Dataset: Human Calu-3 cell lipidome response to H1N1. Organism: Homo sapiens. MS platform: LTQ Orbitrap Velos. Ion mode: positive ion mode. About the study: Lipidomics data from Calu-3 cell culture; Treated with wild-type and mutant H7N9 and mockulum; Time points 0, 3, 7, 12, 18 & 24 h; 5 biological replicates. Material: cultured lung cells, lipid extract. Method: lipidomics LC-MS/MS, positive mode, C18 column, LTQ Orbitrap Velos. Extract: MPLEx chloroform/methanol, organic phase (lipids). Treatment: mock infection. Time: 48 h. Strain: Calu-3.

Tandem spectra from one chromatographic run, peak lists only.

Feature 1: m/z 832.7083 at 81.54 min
{814.985, 645}
{814.211, 1001}
{789.836, 461}
{773.399, 544}
{745.729, 576}
{594.567, 528}
{355.071, 554}
{185.991, 526}
{185.001, 1912}
{184.007, 10000}

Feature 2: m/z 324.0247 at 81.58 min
{306.219, 1862}
{305.214, 2693}
{282.211, 693}
{266.107, 483}
{265.053, 4838}
{263.956, 10000}
{239.217, 351}
{235.258, 363}
{232.120, 312}
{179.131, 369}

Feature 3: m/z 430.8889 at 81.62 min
{413.346, 584}
{412.449, 280}
{320.919, 10000}
{318.914, 4526}
{311.383, 207}
{211.001, 532}
{208.921, 793}

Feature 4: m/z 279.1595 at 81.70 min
{279.161, 10000}
{262.236, 1726}
{261.224, 7495}
{251.270, 1293}
{243.163, 534}
{221.094, 1190}
{191.199, 627}
{167.124, 1014}
{149.012, 717}
{125.124, 779}

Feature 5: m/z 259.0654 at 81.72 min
{242.062, 2773}
{241.148, 10000}
{231.285, 1976}
{217.149, 3955}
{215.113, 1374}
{212.966, 2008}
{203.135, 1179}
{201.147, 1164}
{199.209, 3905}
{175.088, 1303}

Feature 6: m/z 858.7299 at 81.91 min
{841.701, 243}
{840.577, 312}
{185.002, 868}
{184.031, 10000}

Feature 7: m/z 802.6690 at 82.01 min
{793.174, 2841}
{789.592, 2515}
{784.773, 6995}
{784.009, 2680}
{782.758, 2316}
{759.485, 3107}
{742.809, 3275}
{731.539, 1619}
{632.398, 1642}
{184.026, 10000}

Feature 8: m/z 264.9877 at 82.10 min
{264.987, 8159}
{247.972, 373}
{224.979, 1373}
{223.978, 4446}
{222.976, 10000}
{221.992, 721}

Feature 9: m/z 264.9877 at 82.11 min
{248.036, 1142}
{247.258, 10000}
{246.248, 2308}
{223.156, 1042}
{219.202, 770}
{207.074, 720}
{204.975, 1073}
{177.198, 1315}
{175.138, 635}
{149.096, 850}

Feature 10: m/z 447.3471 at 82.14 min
{430.281, 486}
{429.329, 1121}
{389.195, 592}
{387.153, 612}
{307.166, 3291}
{289.113, 10000}
{167.037, 437}
{149.068, 320}
{141.052, 6162}
{99.137, 1117}

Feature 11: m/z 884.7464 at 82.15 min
{867.759, 381}
{866.904, 443}
{866.197, 439}
{825.600, 298}
{824.454, 505}
{701.677, 251}
{602.550, 278}
{600.693, 298}
{185.001, 247}
{184.019, 10000}

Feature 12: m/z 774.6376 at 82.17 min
{757.539, 208}
{756.510, 1543}
{731.643, 465}
{629.764, 216}
{605.274, 310}
{414.358, 217}
{377.222, 220}
{309.337, 242}
{185.056, 334}
{184.056, 10000}

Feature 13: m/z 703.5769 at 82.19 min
{685.484, 10000}
{660.840, 1516}
{643.254, 837}
{629.841, 1032}
{619.579, 1929}
{577.482, 1195}
{571.953, 872}
{400.326, 971}
{364.444, 1007}
{184.099, 1530}

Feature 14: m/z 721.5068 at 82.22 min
{703.227, 3499}
{702.081, 951}
{698.797, 2025}
{678.744, 922}
{677.342, 1140}
{664.662, 1120}
{661.520, 1043}
{580.469, 1241}
{479.922, 1433}
{184.108, 10000}

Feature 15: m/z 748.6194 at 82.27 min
{739.552, 990}
{731.345, 1707}
{730.125, 679}
{712.354, 1010}
{702.588, 692}
{689.490, 811}
{625.684, 805}
{491.393, 742}
{185.094, 962}
{184.064, 10000}

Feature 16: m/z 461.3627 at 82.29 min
{444.296, 7512}
{443.435, 10000}
{403.242, 2602}
{401.309, 3906}
{373.124, 1053}
{329.255, 1101}
{321.297, 1738}
{303.182, 3286}
{289.178, 1420}
{141.114, 1074}

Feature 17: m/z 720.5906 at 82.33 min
{703.482, 3459}
{702.590, 9140}
{701.942, 6785}
{661.991, 6555}
{646.514, 3700}
{635.982, 3583}
{594.564, 10000}
{580.423, 5740}
{363.360, 3672}
{184.085, 8923}

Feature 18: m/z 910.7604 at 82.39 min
{892.836, 6581}
{852.932, 4334}
{851.735, 6938}
{850.696, 10000}
{825.734, 4881}
{628.605, 4629}
{627.615, 7946}
{626.792, 3569}
{625.583, 2624}
{184.021, 5981}

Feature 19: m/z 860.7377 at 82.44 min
{843.768, 3147}
{842.637, 2045}
{801.789, 1178}
{800.384, 979}
{773.666, 958}
{675.870, 1406}
{604.481, 1074}
{186.064, 1348}
{185.104, 2411}
{184.039, 10000}

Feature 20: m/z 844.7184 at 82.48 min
{827.040, 1777}
{826.382, 1251}
{785.704, 3433}
{784.573, 862}
{659.813, 1282}
{573.726, 589}
{490.595, 451}
{464.487, 1589}
{185.007, 463}
{184.026, 10000}

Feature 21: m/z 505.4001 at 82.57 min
{505.405, 10000}
{496.132, 1041}
{489.344, 629}
{488.325, 2903}
{487.366, 5664}
{463.333, 827}
{459.308, 718}
{447.160, 2168}
{446.219, 857}
{445.221, 2372}

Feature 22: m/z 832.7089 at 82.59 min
{815.596, 467}
{814.628, 579}
{773.574, 381}
{772.658, 428}
{745.530, 636}
{576.492, 343}
{355.025, 656}
{186.045, 493}
{184.929, 1366}
{183.996, 10000}

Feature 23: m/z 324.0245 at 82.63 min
{307.093, 1178}
{306.226, 2464}
{278.156, 532}
{266.179, 1679}
{265.004, 5153}
{263.929, 10000}
{263.275, 1620}
{209.245, 638}
{183.085, 556}
{157.057, 585}

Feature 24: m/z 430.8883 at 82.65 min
{413.366, 588}
{320.914, 10000}
{318.912, 5244}
{210.976, 525}
{208.902, 942}

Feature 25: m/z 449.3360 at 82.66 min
{433.303, 1284}
{432.374, 2516}
{431.307, 10000}
{407.297, 1364}
{391.160, 3997}
{390.363, 1759}
{389.122, 6928}
{291.084, 1304}
{290.187, 2133}
{141.082, 1227}

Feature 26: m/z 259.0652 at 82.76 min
{242.086, 5268}
{241.184, 10000}
{240.242, 1988}
{231.247, 1712}
{230.203, 3695}
{217.066, 3871}
{215.077, 1737}
{199.093, 7458}
{185.159, 3448}
{175.185, 1766}

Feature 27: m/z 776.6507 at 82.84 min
{759.658, 2192}
{758.555, 2982}
{746.196, 918}
{730.730, 897}
{718.478, 782}
{635.604, 831}
{591.287, 1223}
{547.501, 916}
{520.823, 793}
{184.006, 10000}

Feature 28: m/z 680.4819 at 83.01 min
{663.393, 7587}
{662.436, 3320}
{661.430, 6975}
{659.007, 6285}
{644.497, 4107}
{624.493, 10000}
{620.213, 2927}
{608.512, 3399}
{595.104, 5345}
{405.097, 2641}

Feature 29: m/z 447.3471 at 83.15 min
{430.382, 448}
{429.480, 856}
{389.210, 320}
{387.322, 324}
{307.162, 2720}
{289.128, 10000}
{149.074, 497}
{141.104, 5474}
{99.094, 1221}

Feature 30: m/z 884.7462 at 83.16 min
{867.854, 282}
{866.984, 613}
{866.266, 349}
{826.697, 485}
{825.606, 315}
{824.495, 411}
{799.869, 228}
{184.011, 10000}

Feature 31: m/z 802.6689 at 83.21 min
{784.405, 809}
{759.517, 350}
{744.325, 325}
{742.484, 239}
{184.003, 10000}

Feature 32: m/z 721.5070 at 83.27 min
{703.823, 3269}
{702.907, 8133}
{692.339, 1990}
{660.958, 2555}
{594.516, 1457}
{580.463, 1575}
{533.553, 1649}
{457.262, 1700}
{455.118, 1920}
{184.036, 10000}

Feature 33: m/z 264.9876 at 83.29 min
{264.987, 5786}
{247.972, 321}
{224.979, 1752}
{223.978, 5322}
{222.977, 10000}
{221.993, 684}

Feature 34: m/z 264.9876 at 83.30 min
{247.210, 10000}
{246.169, 2585}
{221.261, 999}
{209.095, 1081}
{206.168, 1109}
{205.006, 2027}
{191.103, 1429}
{181.007, 1891}
{165.044, 1044}
{122.963, 1305}

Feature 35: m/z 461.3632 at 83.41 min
{452.407, 2287}
{444.300, 5620}
{443.323, 10000}
{418.147, 1785}
{403.214, 4023}
{402.217, 1592}
{401.315, 3952}
{303.172, 2977}
{289.301, 2881}
{141.144, 2210}

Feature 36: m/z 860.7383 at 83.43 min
{843.554, 1968}
{842.439, 2629}
{828.516, 531}
{802.062, 576}
{775.608, 507}
{773.367, 1372}
{677.714, 640}
{185.976, 978}
{185.018, 2186}
{183.984, 10000}

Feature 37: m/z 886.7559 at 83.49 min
{869.566, 1509}
{868.692, 3683}
{826.641, 2063}
{782.806, 751}
{604.462, 758}
{504.373, 689}
{283.030, 701}
{186.040, 693}
{185.080, 1041}
{184.007, 10000}

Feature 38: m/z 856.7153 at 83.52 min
{838.960, 270}
{797.687, 458}
{769.542, 224}
{592.507, 204}
{588.508, 235}
{184.025, 10000}

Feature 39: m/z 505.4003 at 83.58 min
{496.583, 1668}
{488.470, 2660}
{487.421, 10000}
{463.189, 1049}
{461.315, 1266}
{459.176, 784}
{447.290, 2608}
{445.192, 4769}
{423.274, 874}
{420.328, 930}

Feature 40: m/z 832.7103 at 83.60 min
{814.713, 1238}
{786.873, 289}
{774.299, 420}
{773.368, 415}
{745.647, 594}
{561.635, 319}
{355.137, 352}
{186.108, 397}
{185.045, 1328}
{184.000, 10000}

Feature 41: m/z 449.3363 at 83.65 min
{387.237, 3336}
{267.007, 6883}
{266.985, 10000}
{266.012, 3793}
{265.984, 4423}
{265.008, 4111}
{224.978, 8939}
{202.086, 3072}
{149.169, 3226}
{149.024, 5070}

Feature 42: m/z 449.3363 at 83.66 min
{432.285, 3234}
{431.332, 10000}
{413.509, 1140}
{408.137, 1682}
{391.082, 3617}
{390.073, 1302}
{389.184, 4530}
{291.195, 1704}
{290.268, 2145}
{141.171, 1038}

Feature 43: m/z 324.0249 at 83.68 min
{307.120, 590}
{306.209, 4197}
{305.270, 2406}
{280.948, 697}
{278.242, 945}
{277.319, 764}
{268.327, 652}
{266.135, 879}
{264.999, 5864}
{264.019, 10000}

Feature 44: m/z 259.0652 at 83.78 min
{242.173, 1857}
{241.234, 10000}
{231.106, 3248}
{217.046, 8078}
{215.106, 1397}
{211.138, 1679}
{199.157, 4912}
{185.140, 1824}
{175.043, 1610}
{166.980, 1622}

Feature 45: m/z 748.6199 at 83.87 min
{731.507, 1112}
{730.719, 2376}
{729.856, 1659}
{722.271, 724}
{705.660, 1524}
{691.156, 771}
{688.791, 1212}
{687.953, 1208}
{185.043, 822}
{184.003, 10000}

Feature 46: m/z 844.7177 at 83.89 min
{827.574, 1324}
{826.724, 3460}
{823.337, 970}
{822.216, 920}
{786.663, 1252}
{785.615, 2641}
{759.762, 941}
{659.676, 2939}
{464.474, 1277}
{184.120, 10000}

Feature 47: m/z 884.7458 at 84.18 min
{867.437, 616}
{866.378, 490}
{826.554, 374}
{825.405, 411}
{824.467, 448}
{799.232, 239}
{627.981, 233}
{601.605, 356}
{592.486, 216}
{183.967, 10000}

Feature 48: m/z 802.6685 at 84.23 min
{785.580, 232}
{784.621, 877}
{780.540, 207}
{758.924, 218}
{742.808, 354}
{741.930, 353}
{670.685, 221}
{619.653, 218}
{184.908, 284}
{184.007, 10000}

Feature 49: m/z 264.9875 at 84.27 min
{264.987, 7900}
{247.972, 399}
{224.979, 1674}
{223.978, 5249}
{222.977, 10000}
{221.993, 809}

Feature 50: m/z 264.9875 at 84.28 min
{248.020, 1277}
{247.244, 10000}
{246.177, 2912}
{237.268, 980}
{229.161, 2241}
{221.012, 1137}
{219.200, 1126}
{218.233, 883}
{207.063, 2060}
{149.020, 869}

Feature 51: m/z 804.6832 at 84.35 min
{787.563, 956}
{786.538, 1068}
{761.585, 280}
{745.722, 566}
{744.487, 383}
{619.697, 221}
{591.497, 607}
{186.041, 371}
{185.071, 297}
{184.035, 10000}

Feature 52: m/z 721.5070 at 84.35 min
{291.231, 1317}
{247.204, 934}
{186.077, 789}
{185.076, 2361}
{184.073, 10000}
{177.111, 273}
{165.090, 219}
{147.080, 224}
{133.086, 1431}
{125.000, 201}

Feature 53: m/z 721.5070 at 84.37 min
{705.389, 6495}
{704.452, 10000}
{703.683, 2304}
{687.396, 2236}
{679.416, 5703}
{678.312, 3130}
{664.107, 4625}
{662.368, 5758}
{437.431, 2828}
{183.969, 7402}

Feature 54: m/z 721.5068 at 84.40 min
{703.674, 2054}
{702.737, 2491}
{696.714, 2084}
{686.013, 1874}
{662.513, 1871}
{661.418, 2392}
{660.788, 2196}
{594.578, 1745}
{533.450, 2357}
{184.064, 10000}

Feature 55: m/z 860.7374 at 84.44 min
{843.764, 1048}
{842.485, 1989}
{801.626, 753}
{800.687, 1330}
{773.644, 843}
{715.809, 642}
{604.419, 643}
{186.031, 1029}
{185.018, 2041}
{183.975, 10000}

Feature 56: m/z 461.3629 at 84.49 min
{461.361, 10000}
{452.463, 623}
{444.309, 1996}
{443.333, 3550}
{403.280, 1805}
{402.192, 692}
{401.131, 2356}
{303.167, 1005}
{289.221, 1052}
{141.054, 698}

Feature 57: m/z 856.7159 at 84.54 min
{838.754, 612}
{798.703, 213}
{797.591, 755}
{592.489, 232}
{183.992, 10000}

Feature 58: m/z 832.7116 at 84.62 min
{823.884, 349}
{815.653, 467}
{814.686, 694}
{774.730, 249}
{773.091, 284}
{745.593, 435}
{355.149, 348}
{186.107, 300}
{185.088, 1215}
{183.995, 10000}

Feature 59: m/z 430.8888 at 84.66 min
{413.254, 249}
{320.899, 10000}
{318.874, 4844}
{210.885, 522}
{208.894, 817}

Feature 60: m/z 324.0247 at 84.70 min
{307.158, 1079}
{306.090, 3054}
{305.276, 3312}
{288.114, 635}
{287.111, 412}
{281.117, 484}
{266.146, 672}
{264.951, 5590}
{263.932, 10000}
{249.214, 413}

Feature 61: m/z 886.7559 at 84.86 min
{869.675, 3611}
{868.686, 2750}
{840.494, 1524}
{827.644, 1250}
{826.630, 2450}
{801.595, 1330}
{799.743, 1070}
{630.494, 1061}
{185.070, 3015}
{184.037, 10000}

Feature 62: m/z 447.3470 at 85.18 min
{430.346, 442}
{429.368, 1052}
{405.227, 302}
{389.160, 336}
{387.111, 645}
{307.241, 2573}
{306.365, 225}
{289.197, 10000}
{149.030, 413}
{141.085, 6709}

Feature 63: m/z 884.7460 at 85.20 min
{867.623, 370}
{866.738, 715}
{865.800, 346}
{826.975, 271}
{825.769, 549}
{824.682, 1034}
{796.474, 294}
{602.592, 318}
{599.624, 430}
{183.979, 10000}

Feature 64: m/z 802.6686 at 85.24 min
{785.932, 247}
{785.253, 285}
{784.587, 731}
{742.635, 641}
{661.687, 231}
{574.814, 239}
{185.039, 276}
{183.991, 10000}

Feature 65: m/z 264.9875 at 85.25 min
{264.987, 7847}
{247.972, 422}
{224.979, 1769}
{223.978, 5200}
{222.976, 10000}
{221.992, 786}

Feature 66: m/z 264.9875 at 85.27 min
{247.234, 10000}
{223.198, 2692}
{222.167, 1022}
{219.138, 1456}
{209.157, 1448}
{205.042, 1063}
{201.160, 924}
{191.176, 1398}
{181.081, 1353}
{177.168, 899}

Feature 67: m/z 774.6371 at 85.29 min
{757.453, 386}
{756.516, 604}
{752.684, 270}
{731.659, 1130}
{714.649, 389}
{676.644, 307}
{633.642, 317}
{185.038, 303}
{184.011, 10000}

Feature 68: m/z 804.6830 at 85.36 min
{787.642, 898}
{786.806, 1385}
{768.194, 259}
{761.673, 494}
{745.382, 446}
{744.406, 989}
{663.669, 364}
{616.553, 288}
{185.031, 585}
{184.001, 10000}

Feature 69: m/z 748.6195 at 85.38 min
{731.283, 1384}
{730.372, 4606}
{705.709, 2321}
{704.467, 1601}
{690.302, 1357}
{688.230, 1571}
{625.659, 833}
{186.042, 1086}
{185.053, 2143}
{184.000, 10000}

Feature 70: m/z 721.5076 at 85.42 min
{704.548, 1650}
{703.557, 5800}
{702.802, 1741}
{698.450, 966}
{678.736, 1301}
{677.536, 1446}
{663.123, 2136}
{661.349, 2351}
{659.692, 1338}
{184.055, 10000}

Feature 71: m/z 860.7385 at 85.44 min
{844.077, 714}
{843.370, 695}
{842.407, 1414}
{802.906, 743}
{801.656, 579}
{800.787, 670}
{773.655, 592}
{186.146, 771}
{184.994, 2117}
{184.008, 10000}

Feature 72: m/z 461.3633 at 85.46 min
{452.519, 1627}
{444.391, 6294}
{443.389, 10000}
{419.447, 1778}
{403.309, 3292}
{402.253, 3248}
{401.282, 7244}
{303.212, 4152}
{289.195, 4224}
{141.165, 2371}

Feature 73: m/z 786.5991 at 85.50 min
{769.551, 926}
{768.703, 2091}
{743.682, 348}
{728.685, 303}
{727.679, 1023}
{726.655, 475}
{530.393, 317}
{448.513, 353}
{392.377, 456}
{183.984, 10000}

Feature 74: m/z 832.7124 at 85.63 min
{815.648, 462}
{814.639, 487}
{774.342, 414}
{773.321, 312}
{772.397, 246}
{745.510, 858}
{594.697, 270}
{186.055, 765}
{185.053, 901}
{183.978, 10000}

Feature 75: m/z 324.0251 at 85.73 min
{264.987, 10000}
{264.003, 4026}
{222.976, 5796}

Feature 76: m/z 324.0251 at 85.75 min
{307.341, 442}
{306.280, 1328}
{305.327, 1954}
{281.982, 520}
{266.303, 388}
{265.019, 5627}
{264.038, 10000}
{239.015, 355}
{236.210, 351}
{180.056, 355}

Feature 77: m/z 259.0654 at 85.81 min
{242.158, 5422}
{241.149, 10000}
{240.197, 4189}
{217.038, 8896}
{213.225, 2462}
{201.171, 3558}
{199.183, 9770}
{177.089, 2709}
{161.139, 3054}
{156.998, 2288}

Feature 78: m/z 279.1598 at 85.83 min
{276.066, 2153}
{262.006, 3405}
{261.193, 10000}
{250.767, 3541}
{237.039, 3764}
{232.838, 2957}
{222.031, 3457}
{167.020, 3349}
{149.054, 3381}
{123.066, 2055}

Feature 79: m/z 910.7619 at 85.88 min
{894.416, 2168}
{893.676, 2831}
{892.698, 3689}
{852.803, 9414}
{851.665, 10000}
{850.509, 5328}
{825.848, 6116}
{628.536, 2906}
{627.531, 3199}
{184.078, 7397}

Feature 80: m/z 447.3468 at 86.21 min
{430.250, 374}
{429.226, 1256}
{411.906, 233}
{405.217, 256}
{389.042, 339}
{387.177, 353}
{307.210, 3164}
{289.108, 10000}
{149.059, 429}
{141.113, 6885}

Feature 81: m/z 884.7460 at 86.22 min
{867.575, 669}
{866.341, 500}
{826.866, 240}
{825.781, 423}
{824.657, 499}
{628.462, 410}
{627.678, 240}
{601.718, 325}
{184.958, 203}
{184.008, 10000}

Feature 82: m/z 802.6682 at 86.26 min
{793.254, 436}
{784.581, 1003}
{773.275, 247}
{766.838, 217}
{759.426, 399}
{743.587, 208}
{546.687, 376}
{184.004, 10000}

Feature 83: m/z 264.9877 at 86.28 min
{264.987, 8013}
{247.972, 409}
{224.979, 1256}
{223.978, 4421}
{222.976, 10000}
{221.992, 723}

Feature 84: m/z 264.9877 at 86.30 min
{248.210, 2182}
{247.220, 10000}
{246.128, 1455}
{229.108, 927}
{219.144, 1005}
{209.145, 1241}
{207.037, 1649}
{204.824, 2663}
{180.986, 1125}
{135.081, 930}

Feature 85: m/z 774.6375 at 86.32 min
{757.692, 738}
{756.695, 1525}
{738.541, 283}
{731.518, 1212}
{714.934, 270}
{651.636, 333}
{633.733, 356}
{616.695, 270}
{184.906, 371}
{183.965, 10000}

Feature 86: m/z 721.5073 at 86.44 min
{704.703, 1922}
{704.048, 1953}
{703.218, 9715}
{663.411, 1972}
{661.255, 4513}
{659.702, 1434}
{652.608, 1366}
{533.534, 2891}
{373.176, 1411}
{184.089, 10000}

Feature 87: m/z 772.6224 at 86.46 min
{755.746, 1503}
{754.623, 1518}
{753.926, 870}
{729.609, 3534}
{713.754, 953}
{712.688, 851}
{649.613, 639}
{622.166, 425}
{508.539, 607}
{184.017, 10000}

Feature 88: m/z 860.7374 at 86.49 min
{843.898, 1134}
{843.013, 1279}
{842.319, 645}
{824.930, 628}
{803.010, 727}
{801.753, 1075}
{800.312, 760}
{773.634, 818}
{184.976, 2181}
{184.002, 10000}

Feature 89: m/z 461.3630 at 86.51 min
{452.245, 1848}
{444.307, 3440}
{443.393, 10000}
{403.225, 1486}
{402.188, 1192}
{401.185, 7231}
{303.230, 2669}
{289.231, 2673}
{141.171, 1563}
{99.103, 1078}

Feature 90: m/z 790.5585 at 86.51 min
{661.223, 237}
{627.331, 232}
{466.176, 243}
{207.965, 339}
{186.078, 528}
{185.077, 1345}
{184.073, 10000}
{136.014, 242}
{128.107, 498}
{125.000, 496}

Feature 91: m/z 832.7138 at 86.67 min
{815.610, 513}
{814.589, 1144}
{796.431, 478}
{773.760, 467}
{772.700, 843}
{745.642, 652}
{577.233, 286}
{186.119, 376}
{185.109, 570}
{184.006, 10000}

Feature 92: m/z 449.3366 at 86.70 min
{432.397, 2321}
{431.317, 10000}
{406.177, 1691}
{391.154, 2927}
{390.200, 1947}
{389.078, 6515}
{367.139, 1156}
{291.179, 1869}
{290.223, 1323}
{141.108, 1079}

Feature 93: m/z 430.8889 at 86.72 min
{414.301, 203}
{413.223, 580}
{412.396, 282}
{395.093, 207}
{320.897, 10000}
{320.059, 230}
{318.921, 4622}
{311.369, 247}
{210.849, 565}
{208.933, 944}

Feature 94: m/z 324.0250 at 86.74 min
{307.183, 489}
{306.162, 1986}
{305.354, 1931}
{296.345, 389}
{292.230, 393}
{268.257, 1107}
{266.064, 1441}
{264.995, 4032}
{264.065, 10000}
{239.164, 490}

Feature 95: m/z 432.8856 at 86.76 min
{416.290, 264}
{415.271, 1600}
{414.305, 490}
{373.164, 251}
{322.859, 7402}
{320.879, 10000}
{318.863, 1208}
{210.861, 1383}
{208.854, 695}
{99.055, 202}

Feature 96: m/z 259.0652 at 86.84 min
{242.044, 2852}
{241.179, 10000}
{231.113, 5704}
{217.818, 1340}
{217.070, 5331}
{203.243, 2716}
{199.096, 5537}
{175.014, 1478}
{156.902, 1926}
{149.129, 1468}

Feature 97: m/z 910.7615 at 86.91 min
{893.178, 4023}
{892.410, 3933}
{852.735, 10000}
{851.667, 9870}
{850.445, 2803}
{825.810, 4709}
{823.120, 2344}
{628.663, 2135}
{627.644, 2038}
{184.025, 4638}

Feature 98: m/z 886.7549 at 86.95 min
{869.406, 1438}
{868.389, 3066}
{828.843, 1420}
{827.736, 1416}
{826.540, 2184}
{701.671, 1365}
{630.444, 1439}
{186.029, 1171}
{185.049, 1804}
{183.937, 10000}

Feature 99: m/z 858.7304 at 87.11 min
{185.067, 402}
{184.000, 10000}

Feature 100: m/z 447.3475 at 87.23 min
{430.391, 679}
{429.234, 1368}
{405.253, 411}
{387.986, 324}
{386.979, 890}
{307.172, 2935}
{289.059, 10000}
{141.017, 5547}
{99.131, 626}
{85.090, 1012}

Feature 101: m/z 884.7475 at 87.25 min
{867.955, 680}
{867.016, 615}
{866.325, 602}
{826.714, 572}
{825.634, 540}
{824.427, 743}
{797.720, 216}
{601.448, 324}
{183.999, 10000}

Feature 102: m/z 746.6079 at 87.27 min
{729.656, 1176}
{728.781, 2374}
{727.920, 1688}
{714.401, 609}
{703.649, 2067}
{686.839, 1295}
{661.522, 988}
{605.671, 1017}
{547.538, 798}
{184.080, 10000}

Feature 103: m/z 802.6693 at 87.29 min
{793.850, 335}
{785.404, 514}
{784.639, 1107}
{759.616, 434}
{743.449, 370}
{742.596, 790}
{730.633, 265}
{546.554, 353}
{185.007, 273}
{184.000, 10000}

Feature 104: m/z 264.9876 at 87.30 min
{264.987, 8037}
{247.972, 394}
{224.979, 1619}
{223.978, 5195}
{222.977, 10000}
{221.993, 788}

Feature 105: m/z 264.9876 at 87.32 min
{247.269, 10000}
{246.228, 806}
{223.172, 1863}
{221.180, 1018}
{206.985, 1643}
{204.963, 2608}
{181.049, 1073}
{167.177, 994}
{163.135, 709}
{137.081, 817}

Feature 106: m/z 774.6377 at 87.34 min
{766.489, 354}
{757.470, 970}
{756.598, 1657}
{731.568, 1449}
{730.619, 481}
{716.446, 346}
{633.763, 498}
{561.745, 346}
{559.632, 361}
{183.955, 10000}

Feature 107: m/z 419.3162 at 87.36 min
{402.207, 1631}
{401.300, 4392}
{361.212, 1058}
{359.032, 2023}
{293.151, 2705}
{275.058, 10000}
{261.254, 596}
{149.029, 1451}
{127.054, 5015}
{85.085, 1003}

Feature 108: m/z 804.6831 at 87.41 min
{804.674, 7114}
{795.430, 331}
{787.544, 915}
{786.450, 1251}
{768.659, 297}
{744.652, 418}
{663.555, 433}
{591.479, 757}
{184.996, 377}
{184.002, 10000}

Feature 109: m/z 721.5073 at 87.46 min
{704.850, 1753}
{703.453, 4449}
{702.691, 3484}
{689.516, 1486}
{685.553, 1637}
{677.144, 2479}
{661.323, 3419}
{595.392, 1812}
{463.721, 1252}
{184.088, 10000}

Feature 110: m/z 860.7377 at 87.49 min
{843.835, 1217}
{843.221, 942}
{842.409, 2295}
{801.477, 981}
{800.417, 826}
{773.534, 1417}
{603.459, 678}
{185.987, 811}
{185.054, 1769}
{183.968, 10000}

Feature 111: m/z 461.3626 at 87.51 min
{444.305, 7512}
{443.335, 10000}
{425.320, 2084}
{404.228, 2131}
{403.183, 6181}
{402.198, 5694}
{401.151, 6250}
{321.146, 2287}
{303.130, 5759}
{289.150, 3758}

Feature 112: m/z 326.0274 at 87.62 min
{266.989, 10000}
{266.006, 4128}
{248.973, 205}
{224.979, 3167}
{223.978, 587}
{222.994, 269}

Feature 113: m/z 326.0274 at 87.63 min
{309.252, 604}
{308.181, 941}
{268.098, 246}
{266.953, 3599}
{265.960, 10000}
{264.979, 709}

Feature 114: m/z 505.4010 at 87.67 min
{488.347, 5113}
{487.324, 10000}
{469.398, 1516}
{461.381, 2264}
{459.148, 1494}
{447.225, 2003}
{445.157, 5420}
{444.262, 1161}
{420.151, 1444}
{417.311, 1381}

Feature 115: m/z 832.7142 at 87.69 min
{815.432, 539}
{814.599, 1343}
{773.712, 524}
{745.527, 911}
{649.616, 555}
{576.060, 546}
{355.110, 726}
{186.062, 354}
{184.980, 930}
{184.004, 10000}

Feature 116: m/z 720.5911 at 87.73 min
{703.606, 796}
{702.566, 1949}
{660.422, 778}
{635.023, 375}
{594.488, 537}
{579.572, 312}
{477.575, 252}
{415.505, 245}
{184.923, 599}
{184.026, 10000}

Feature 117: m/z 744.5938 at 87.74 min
{734.762, 2065}
{727.647, 4583}
{726.610, 2725}
{725.851, 10000}
{702.469, 2468}
{685.709, 2674}
{684.639, 8229}
{683.632, 4331}
{659.109, 2579}
{184.104, 4445}

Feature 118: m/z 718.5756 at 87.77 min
{700.729, 3790}
{699.780, 2846}
{661.533, 1773}
{659.856, 1310}
{593.401, 2100}
{592.789, 1808}
{579.489, 1509}
{573.695, 1612}
{321.252, 1898}
{184.033, 10000}
